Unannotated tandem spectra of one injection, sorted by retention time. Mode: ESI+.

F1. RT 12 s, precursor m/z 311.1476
182.9637:51 190.9882:20 200.9734:54 216.9512:25 218.9843:100 219.9848:23 220.9827:38 234.9625:28 240.9540:23 258.9641:28

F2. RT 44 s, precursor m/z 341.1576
135.0548:31 153.0667:32 181.0602:51 192.0774:44 218.0935:47 220.1082:44 236.1038:100 264.0983:45 282.1092:77 341.1564:29

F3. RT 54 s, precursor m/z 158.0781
81.0343:8 94.0420:100 95.0463:8 97.0109:11 97.0760:9 100.0222:7 125.0058:8 126.0138:13 131.0641:59 133.0604:7

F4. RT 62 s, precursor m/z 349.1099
132.0441:9 135.9988:8 164.0174:22 166.0134:8 192.0488:8 193.0953:11 210.0098:5 222.0840:5 223.0905:100 224.0929:11

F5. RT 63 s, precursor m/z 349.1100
135.0918:7 135.9986:11 163.0868:6 164.0175:19 166.0135:7 192.0474:10 195.0959:6 222.0828:6 223.0903:100 224.0926:9

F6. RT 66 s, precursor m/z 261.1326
86.0977:9 123.0100:6 123.0819:6 130.0653:7 139.0062:6 144.0814:13 169.0870:12 202.1429:12 259.1172:7 261.1318:100

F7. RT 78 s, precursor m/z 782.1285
144.0810:100 145.0855:4 161.1079:17 162.1110:2 622.0280:21

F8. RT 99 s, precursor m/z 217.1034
115.0541:28 116.0621:55 117.0661:24 123.0817:12 144.0576:29 144.0811:77 145.0604:10 152.0340:18 153.0292:100 217.1025:11

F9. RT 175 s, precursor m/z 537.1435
205.0175:73 206.0187:8 223.0289:100 224.0310:8 241.0383:99 242.0410:14 259.0486:14 371.0799:59 372.0833:12 389.0905:14

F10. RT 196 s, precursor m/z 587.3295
213.1241:100 214.1265:11 230.1385:13 248.1513:7 265.1942:3 293.1844:4 311.1987:10 321.1826:5 329.2062:3 339.1898:4

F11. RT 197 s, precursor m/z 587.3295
116.0696:7 213.1239:100 214.1264:10 230.1398:14 248.1501:8 293.1859:5 311.1986:12 321.1820:7 329.2070:8 339.1917:6

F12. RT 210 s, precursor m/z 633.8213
86.0966:14 110.0710:11 159.0779:18 187.0723:29 187.1099:100 188.1095:14 300.1567:25 301.1582:9 355.1713:8 409.1726:7

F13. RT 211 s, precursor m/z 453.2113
393.2109:27 394.2138:6 451.2162:100 453.2153:8

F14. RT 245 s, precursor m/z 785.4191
89.0610:1 133.0873:1 785.4189:100

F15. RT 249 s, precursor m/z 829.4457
89.0611:1 133.0867:1 177.1129:1 809.4688:1 829.4459:100

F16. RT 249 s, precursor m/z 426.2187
89.0609:9 133.0877:7 303.1462:7 305.1576:7 349.1880:7 375.2024:9 391.1960:10 393.2142:7 423.7091:8 426.2173:100

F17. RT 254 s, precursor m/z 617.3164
124.0764:10 176.0513:45 180.1040:50 224.0996:13 270.0924:30 303.1728:19 315.1513:100 316.1540:17 540.0095:23 558.0189:9

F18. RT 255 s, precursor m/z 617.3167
144.0783:10 176.0512:44 180.1033:51 224.0999:12 270.0935:23 303.1726:17 315.1519:100 316.1547:18 477.9949:13 540.0107:32

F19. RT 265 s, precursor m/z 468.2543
110.0727:58 156.0787:100 285.1630:15 343.1689:13 344.1772:74 345.1805:17 420.2906:10 422.3054:24 423.3061:8 466.2962:22

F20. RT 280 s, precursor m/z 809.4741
89.0614:47 131.0730:9 133.0879:100 177.1144:43 349.1909:8 481.2650:9 525.2946:12 569.3215:9 806.4408:13 806.9464:10

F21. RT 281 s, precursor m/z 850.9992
87.0454:12 89.0618:47 133.0878:100 177.1141:45 393.2152:11 437.2397:14 481.2668:15 525.2947:20 569.3241:15 613.3491:14

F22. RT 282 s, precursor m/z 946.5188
141.0201:25 159.0312:10 163.0623:17 381.3202:11 421.3514:80 422.3547:25 423.3634:12 439.3622:100 440.3655:33 457.3725:17

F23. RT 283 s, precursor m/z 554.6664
87.0461:9 89.0608:51 99.0465:12 109.0668:10 111.0461:13 133.0880:100 137.0602:14 177.1151:24 437.2398:8 525.2993:8

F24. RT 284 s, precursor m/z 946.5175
141.0199:24 163.0623:14 381.3185:11 403.3406:10 421.3505:89 422.3539:29 423.3651:10 439.3613:100 440.3646:33 457.3708:16

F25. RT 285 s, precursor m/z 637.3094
343.1683:100 344.1716:22 464.2223:7 465.2279:6 466.2366:8 467.2415:3 512.2256:3 513.2304:3 589.3063:3 637.3092:14

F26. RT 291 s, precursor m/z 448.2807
95.0602:8 110.0716:100 112.0879:8 156.0772:68 223.1347:10 271.0631:7 406.3081:72 408.3242:7 446.2885:8 448.2769:14

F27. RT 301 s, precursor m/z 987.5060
97.0283:9 141.0174:13 157.0484:25 163.0584:11 175.0586:100 421.3424:27 422.3456:11 439.3528:27 440.3572:10 613.4034:10

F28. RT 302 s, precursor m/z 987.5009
115.0380:12 141.0161:18 157.0473:28 175.0581:100 176.0611:9 421.3409:33 422.3438:10 439.3509:29 440.3565:11 613.4017:10

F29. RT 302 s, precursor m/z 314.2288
85.0275:100 109.0636:8 121.0980:8 144.0994:17 149.0557:8 157.0468:10 229.1307:15 255.1537:16 257.1223:8 314.2266:14

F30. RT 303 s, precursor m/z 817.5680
337.2479:6 355.2581:100 356.2614:28 357.2645:3 373.2682:44 374.2715:13 391.2785:5

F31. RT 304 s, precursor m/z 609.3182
123.0404:6 180.0996:62 181.1009:6 182.0788:6 303.1658:23 337.2469:7 355.2580:100 356.2614:22 373.2667:20 484.2382:12

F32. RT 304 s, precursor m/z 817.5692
213.1608:2 319.2375:2 337.2480:7 338.2512:2 355.2582:100 356.2614:32 357.2646:4 373.2683:44 374.2716:12 391.2783:4

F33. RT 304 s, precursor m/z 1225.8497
355.2584:85 356.2617:22 373.2687:100 374.2718:27 375.2751:4 391.2787:22 392.2823:6 799.5582:6 817.5692:11 818.5725:6

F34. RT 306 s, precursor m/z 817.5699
337.2485:7 355.2586:100 356.2617:28 357.2648:4 371.2532:5 373.2688:40 374.2719:11 389.2640:5 391.2782:4 407.2736:4

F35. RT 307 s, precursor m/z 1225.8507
355.2585:86 356.2621:24 373.2687:100 374.2724:28 375.2754:5 391.2786:24 392.2831:5 799.5585:6 817.5675:11 818.5742:6

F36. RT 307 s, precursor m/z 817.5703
353.2435:12 355.2589:100 356.2625:28 371.2538:24 372.2573:8 373.2686:40 374.2721:11 389.2639:24 390.2669:7 407.2738:10

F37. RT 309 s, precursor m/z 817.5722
337.2484:6 353.2435:5 355.2594:100 356.2628:27 371.2542:8 373.2692:42 374.2730:11 389.2643:9 391.2785:4 407.2746:4

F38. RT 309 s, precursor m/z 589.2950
299.1368:8 346.1882:13 348.2036:26 392.1929:15 406.2079:20 421.2309:23 464.2123:100 465.2191:89 466.2238:30 589.2927:23

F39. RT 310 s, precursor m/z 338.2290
81.0714:18 85.0281:100 93.0698:54 95.0855:18 123.0800:21 133.0995:24 135.1158:37 144.0997:36 177.1252:21 338.2289:41

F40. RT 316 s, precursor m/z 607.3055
148.0751:24 166.0854:100 167.0888:12 180.0999:7 271.1429:4 273.1577:20 291.1681:28 357.1417:8 359.1563:4 482.2280:5

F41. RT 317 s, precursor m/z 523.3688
398.2072:7 485.3712:9 486.3770:4 487.3470:3 503.3786:8 504.3816:3 505.3595:91 506.3626:30 507.3716:4 523.3691:100

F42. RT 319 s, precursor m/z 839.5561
355.2615:4 373.2712:5 431.2740:100 432.2768:29 433.2801:5 449.2840:12 450.2881:3

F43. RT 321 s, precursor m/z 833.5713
353.2459:98 354.2497:31 355.2604:36 371.2558:70 373.2711:52 389.2661:77 424.3024:30 429.2573:100 430.2626:23 431.2742:35

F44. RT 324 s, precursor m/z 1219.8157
353.2465:51 354.2489:13 355.2604:11 371.2574:29 373.2723:12 389.2671:80 390.2714:20 407.2779:100 408.2810:25 813.5462:14

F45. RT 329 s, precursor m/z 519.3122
123.0409:5 123.0809:9 137.0576:6 137.0955:4 197.0784:5 237.1110:5 447.2927:82 448.2956:21 517.3127:6 519.3133:100

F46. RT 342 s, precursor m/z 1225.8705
355.2643:75 356.2675:22 373.2751:100 374.2781:41 391.2850:11 799.5721:14 800.5756:7 817.5829:36 818.5859:25 819.5888:7

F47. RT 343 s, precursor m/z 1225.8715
355.2645:73 356.2677:21 373.2754:100 374.2783:38 391.2855:10 799.5731:12 800.5766:6 817.5835:33 818.5867:20 819.5895:5

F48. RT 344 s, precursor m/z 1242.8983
355.2649:46 356.2682:12 373.2757:99 374.2788:26 391.2859:14 426.3231:100 427.3268:27 431.2787:33 817.5843:55 818.5878:30

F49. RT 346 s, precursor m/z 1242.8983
355.2646:46 356.2693:12 373.2750:100 374.2791:24 391.2863:14 426.3233:91 427.3266:28 431.2790:22 817.5848:43 818.5901:24

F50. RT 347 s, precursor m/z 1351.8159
423.3641:70 424.3672:22 441.3742:100 442.3778:31 599.3954:25 600.3986:10 617.4058:14 635.4167:12 797.4695:11 943.5296:11

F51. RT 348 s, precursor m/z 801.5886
245.1550:3 319.2451:2 337.2550:5 355.2646:100 356.2682:28 357.2729:5 373.2751:40 374.2784:11

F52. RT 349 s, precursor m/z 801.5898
213.1640:3 245.1557:3 337.2540:4 355.2650:100 356.2677:27 357.2735:4 373.2756:35 374.2790:10

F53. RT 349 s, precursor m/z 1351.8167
147.0663:10 423.3641:69 424.3673:22 441.3748:100 442.3790:32 599.3964:27 617.4062:12 635.4163:14 797.4702:12 943.5252:11

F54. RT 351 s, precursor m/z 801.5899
245.1549:3 319.2429:3 337.2553:5 355.2650:100 356.2687:26 357.2782:14 358.2829:3 373.2755:37 374.2781:9

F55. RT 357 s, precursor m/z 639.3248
180.1034:100 181.1073:9 226.0907:21 301.1570:73 302.1609:13 303.1720:40 343.1671:35 344.1740:22 349.1599:15 468.2516:18

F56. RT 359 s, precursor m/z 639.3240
180.1037:100 181.1072:13 226.0923:22 301.1574:75 302.1616:16 303.1723:51 343.1682:39 344.1751:20 349.1614:15 468.2513:18

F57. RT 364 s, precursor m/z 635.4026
97.0667:2 169.0892:2 180.1047:3 181.0853:2 337.2545:2 355.2683:5 373.2762:3 563.3821:17 564.3849:7 635.4016:100

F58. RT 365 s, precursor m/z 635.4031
123.0434:1 169.0885:2 197.0797:2 355.2641:3 357.2844:2 373.2787:2 563.3815:23 564.3812:6 565.3879:2 635.4030:100

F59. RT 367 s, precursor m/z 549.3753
97.0673:22 99.0449:20 123.0430:20 123.0832:12 237.1122:16 368.2147:25 412.2406:34 468.3034:100 469.3058:29 547.3895:51

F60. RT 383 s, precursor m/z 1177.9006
339.2739:4 357.2847:100 358.2879:29 359.2910:4 375.2951:12 376.2985:3 785.6025:3

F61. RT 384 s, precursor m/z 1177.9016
339.2742:3 357.2847:100 358.2879:26 359.2912:3 375.2951:10 376.2986:3

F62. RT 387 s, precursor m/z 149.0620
77.0407:31 95.0510:12 105.0352:100 106.0402:5 149.0614:9

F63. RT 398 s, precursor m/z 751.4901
123.0439:3 123.0821:3 131.0719:3 137.0620:2 197.0835:3 209.0826:2 237.1127:2 679.4700:5 680.4697:3 751.4900:100

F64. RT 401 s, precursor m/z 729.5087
103.0789:10 117.0934:13 123.0424:15 123.0826:10 131.0726:100 137.0595:16 181.0869:15 189.1154:10 209.0800:19 415.1980:13

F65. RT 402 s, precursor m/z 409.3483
84.0824:100 85.0859:6 95.0885:6 129.1054:7 130.0883:60 137.0965:3 147.1148:18 209.0815:4 346.3153:9 409.3468:24

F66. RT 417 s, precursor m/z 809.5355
97.0674:3 123.0461:4 131.0752:3 181.0871:4 197.0822:3 209.0787:3 237.1126:2 737.5142:6 738.5107:3 809.5352:100

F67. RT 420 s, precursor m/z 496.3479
104.1095:18 123.0446:7 123.0828:4 125.0026:4 137.0990:4 165.0932:7 184.0767:100 185.0792:5 478.3354:5 496.3461:16

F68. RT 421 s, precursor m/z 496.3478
86.0986:6 104.1089:23 123.0436:5 125.0030:8 165.0935:8 184.0768:100 185.0804:6 313.2840:3 478.3416:4 496.3471:12

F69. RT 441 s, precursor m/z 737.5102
97.0660:2 123.0445:3 123.0830:3 137.0601:4 181.0858:2 209.0815:2 223.0959:3 237.1124:3 381.1953:3 737.5112:100

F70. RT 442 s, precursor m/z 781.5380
123.0441:5 123.0831:2 139.0757:2 179.1106:2 193.0864:3 195.1022:3 211.0990:2 237.1153:4 255.1233:3 781.5375:100

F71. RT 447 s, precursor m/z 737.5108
97.0662:3 123.0442:4 137.0607:5 181.0871:3 197.0842:6 209.0807:5 249.1130:4 253.1066:3 381.1901:3 737.5125:100

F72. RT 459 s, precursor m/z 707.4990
97.0654:1 115.0775:1 123.0434:1 123.0838:1 139.0773:1 181.0851:1 255.1258:1 267.1214:1 403.1960:1 707.4997:100

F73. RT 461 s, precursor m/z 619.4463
331.9570:2 393.9738:3 413.9808:2 415.9771:3 455.9930:2 475.9996:3 477.9958:5 540.0118:15 558.0240:4 619.4457:100

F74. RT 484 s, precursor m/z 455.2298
123.0428:100 123.0817:99 181.0849:76 193.0871:79 207.1008:77 209.0799:99 237.1141:64 267.1230:85 453.2548:60 455.2346:67

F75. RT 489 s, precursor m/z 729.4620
123.0436:20 131.0722:37 181.0851:14 195.1016:15 237.1152:14 295.1548:17 311.1492:15 693.4465:22 693.9449:18 729.4561:100

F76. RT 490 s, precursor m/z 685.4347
123.0439:19 123.0824:13 131.0723:13 181.0844:13 197.0825:12 209.0830:16 237.1110:12 649.4189:17 649.9221:12 685.4295:100

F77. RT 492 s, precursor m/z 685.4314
123.0442:20 131.0722:35 137.0596:20 209.0805:17 237.1132:21 329.1649:15 341.1595:15 649.4225:23 649.9183:20 685.4326:100

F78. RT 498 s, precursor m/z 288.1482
99.0100:19 131.0355:26 147.0675:25 149.0468:17 171.0497:27 173.0287:31 173.0654:100 175.0444:91 187.0451:67 189.0596:60

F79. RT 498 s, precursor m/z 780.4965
117.0931:7 123.0433:10 131.0724:25 137.0597:9 181.0862:7 197.0804:9 209.0810:9 744.4791:12 744.9850:7 780.4893:100

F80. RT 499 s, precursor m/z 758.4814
113.0609:7 123.0431:14 131.0714:19 137.0587:13 181.0848:10 197.0813:12 223.0977:8 455.2273:8 722.4692:13 758.4776:100

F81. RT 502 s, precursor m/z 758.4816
123.0424:20 123.0814:16 131.0721:20 195.1022:13 197.0802:16 209.0785:13 237.1131:13 255.1220:18 311.1515:13 758.4769:100

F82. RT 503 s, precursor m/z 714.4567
123.0436:15 131.0726:12 137.0591:16 181.0854:13 197.0818:12 209.0793:15 237.1136:14 295.1557:13 678.4404:12 714.4507:100

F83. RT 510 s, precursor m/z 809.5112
103.0759:6 117.0899:8 123.0437:7 131.0708:19 197.0788:7 209.0791:7 267.1214:6 773.4913:10 773.9937:6 809.5064:100

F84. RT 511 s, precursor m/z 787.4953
123.0429:8 131.0706:23 137.0576:9 181.0827:8 209.0776:8 237.1109:5 253.1063:5 267.1211:6 751.4811:8 787.4904:100

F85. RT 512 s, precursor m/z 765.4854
123.0425:9 131.0706:20 137.0582:5 181.0838:5 195.0991:5 329.1606:6 387.2005:5 729.4711:9 730.4740:5 765.4777:100

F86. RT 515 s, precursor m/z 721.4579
123.0412:11 123.0806:7 131.0696:7 137.0570:8 209.0774:7 255.1208:10 329.1553:7 685.4424:8 685.9399:7 721.4491:100

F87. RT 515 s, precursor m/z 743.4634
123.0409:21 137.0567:13 181.0829:18 197.0787:14 209.0810:14 237.1084:18 255.1206:16 385.1808:15 707.4565:17 743.4655:100

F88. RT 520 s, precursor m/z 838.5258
123.0414:12 131.0686:26 137.0578:5 181.0851:6 197.0785:7 209.0767:8 237.1071:6 802.5004:6 803.0073:7 838.5184:100

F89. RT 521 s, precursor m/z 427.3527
109.1009:13 123.0789:12 137.0963:9 149.0950:13 165.0889:100 166.0938:10 177.0889:13 179.1062:11 191.1055:12 205.1206:10

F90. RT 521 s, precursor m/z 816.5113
123.0407:9 131.0691:23 137.0558:8 179.0640:5 181.0815:7 197.0768:10 209.0765:8 780.4958:10 780.9935:7 816.5018:100

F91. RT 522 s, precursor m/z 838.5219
123.0410:12 123.0780:7 131.0698:22 179.0644:6 181.0836:7 197.0772:9 211.0911:7 329.1517:5 802.4993:8 838.5167:100

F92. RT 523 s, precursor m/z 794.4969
117.0900:5 123.0406:8 123.0790:6 131.0694:22 157.1202:5 197.0779:7 209.0782:7 758.4833:7 759.4808:5 794.4898:100

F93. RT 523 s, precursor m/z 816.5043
123.0414:14 123.0788:7 131.0693:18 137.0553:7 209.0760:10 255.1189:7 267.1159:7 385.1753:6 780.4926:8 816.5014:100

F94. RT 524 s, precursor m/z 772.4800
123.0407:11 123.0784:7 131.0688:8 137.0550:7 209.0774:5 237.1059:5 255.1161:5 736.4650:8 736.9675:6 772.4757:100

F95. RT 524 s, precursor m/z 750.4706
123.0395:12 123.0785:7 131.0686:14 181.0810:6 197.0762:8 209.0761:8 255.1160:6 329.1556:6 714.4542:10 750.4644:100

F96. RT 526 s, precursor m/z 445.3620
123.0410:12 123.0781:12 137.0954:10 163.1102:12 165.0888:100 166.0923:11 177.0904:20 181.0815:10 191.1059:10 205.1208:11

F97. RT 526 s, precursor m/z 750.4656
123.0400:9 131.0681:10 137.0564:8 197.0760:10 255.1174:7 329.1536:9 385.1794:7 714.4480:8 714.9531:7 750.4626:100

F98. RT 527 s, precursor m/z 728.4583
123.0409:10 137.0566:8 181.0812:9 197.0774:7 209.0755:8 255.1169:11 267.1165:8 369.1841:10 692.4398:8 728.4496:100

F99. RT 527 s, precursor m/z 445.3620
123.0405:9 123.0791:9 137.0941:9 149.0950:9 163.1097:13 165.0893:100 166.0920:13 177.0882:13 191.1050:13 205.1197:13

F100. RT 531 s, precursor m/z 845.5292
117.0905:11 123.0401:7 131.0695:29 139.0735:6 175.1314:6 197.0778:6 255.1189:6 809.5135:9 810.5131:5 845.5234:100

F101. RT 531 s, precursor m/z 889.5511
123.0406:14 131.0703:20 137.0550:12 197.0783:9 209.0758:9 223.0913:9 253.1008:11 295.1518:10 455.2218:8 889.5474:100

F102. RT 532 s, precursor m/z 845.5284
123.0408:8 131.0694:21 181.0828:5 197.0763:7 209.0776:4 211.0933:5 425.2129:4 443.2221:5 809.5195:8 845.5240:100

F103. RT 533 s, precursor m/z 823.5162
117.0904:5 131.0691:20 137.0569:5 181.0814:5 195.0954:4 197.0776:5 209.0760:6 255.1199:5 787.5009:7 823.5121:100

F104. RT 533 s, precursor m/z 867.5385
123.0419:9 123.0806:9 131.0703:15 195.0976:8 197.0767:8 237.1090:7 831.5259:7 832.0333:7 866.0158:6 867.5374:100

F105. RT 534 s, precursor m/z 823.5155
97.0648:4 117.0915:4 123.0403:8 131.0702:15 137.0556:4 157.1210:4 181.0819:5 209.0777:5 255.1186:4 823.5126:100

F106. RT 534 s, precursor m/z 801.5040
117.0902:7 123.0410:11 131.0691:14 137.0572:8 157.1207:6 181.0817:8 197.0758:8 255.1186:6 765.4941:7 801.4987:100

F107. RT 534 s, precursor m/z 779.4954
117.0906:13 123.0426:7 131.0695:17 197.0774:8 209.0774:7 237.1085:7 255.1183:6 743.9739:7 777.3865:6 779.4860:100

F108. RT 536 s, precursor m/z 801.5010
123.0418:8 123.0794:6 131.0700:13 137.0567:10 181.0825:7 197.0773:8 209.0782:8 237.1085:6 255.1188:9 801.4998:100

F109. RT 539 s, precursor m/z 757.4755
123.0411:35 123.0800:24 137.0569:23 195.0971:16 197.0798:14 209.0773:17 237.1089:21 381.1882:13 397.1791:14 757.4757:100

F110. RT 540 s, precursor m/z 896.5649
123.0405:7 123.0806:6 131.0696:20 137.0583:6 197.0791:7 209.0792:6 237.1083:9 860.5535:6 861.0511:6 896.5610:100

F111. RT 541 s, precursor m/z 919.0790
123.0794:9 131.0697:26 137.0574:14 181.0844:7 195.0971:8 197.0777:12 209.0778:8 211.0937:7 253.1042:11 919.0753:100

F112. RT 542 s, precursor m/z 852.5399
117.0905:6 123.0405:5 131.0700:25 197.0785:7 209.0786:5 223.0909:5 267.1199:5 385.1830:7 816.5264:5 852.5347:100

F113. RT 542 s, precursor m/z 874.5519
117.0908:8 123.0423:8 131.0697:22 179.1081:5 181.0838:6 193.1164:5 197.0772:5 209.0811:6 838.5385:5 874.5478:100

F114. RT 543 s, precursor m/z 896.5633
123.0411:14 123.0791:13 131.0702:14 137.0575:10 181.0840:8 197.0783:9 211.0930:8 237.1051:7 253.1055:8 896.5574:100

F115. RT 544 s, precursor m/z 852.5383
123.0410:7 123.0810:8 131.0696:17 157.1223:5 197.0777:6 209.0763:6 237.1118:6 267.1180:5 816.5244:5 852.5355:100

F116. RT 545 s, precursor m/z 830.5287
117.0905:6 123.0419:9 131.0696:14 137.0574:7 181.0848:6 197.0780:7 369.1496:5 794.5148:6 795.0092:6 830.5218:100

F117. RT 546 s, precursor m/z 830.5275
123.0407:10 123.0803:6 131.0704:8 137.0568:8 181.0824:8 197.0780:8 209.0797:6 237.1094:9 255.1195:7 830.5242:100

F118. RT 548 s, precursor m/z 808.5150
123.0422:14 131.0704:12 181.0828:8 197.0793:8 209.0803:9 237.1119:9 253.1031:8 255.1194:10 267.1210:9 808.5113:100

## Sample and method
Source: Homo sapiens
Mass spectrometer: maXis
Method: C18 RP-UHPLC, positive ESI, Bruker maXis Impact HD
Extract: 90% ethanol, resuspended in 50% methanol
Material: feces (swab extract)
Dataset: feeding study
MassIVE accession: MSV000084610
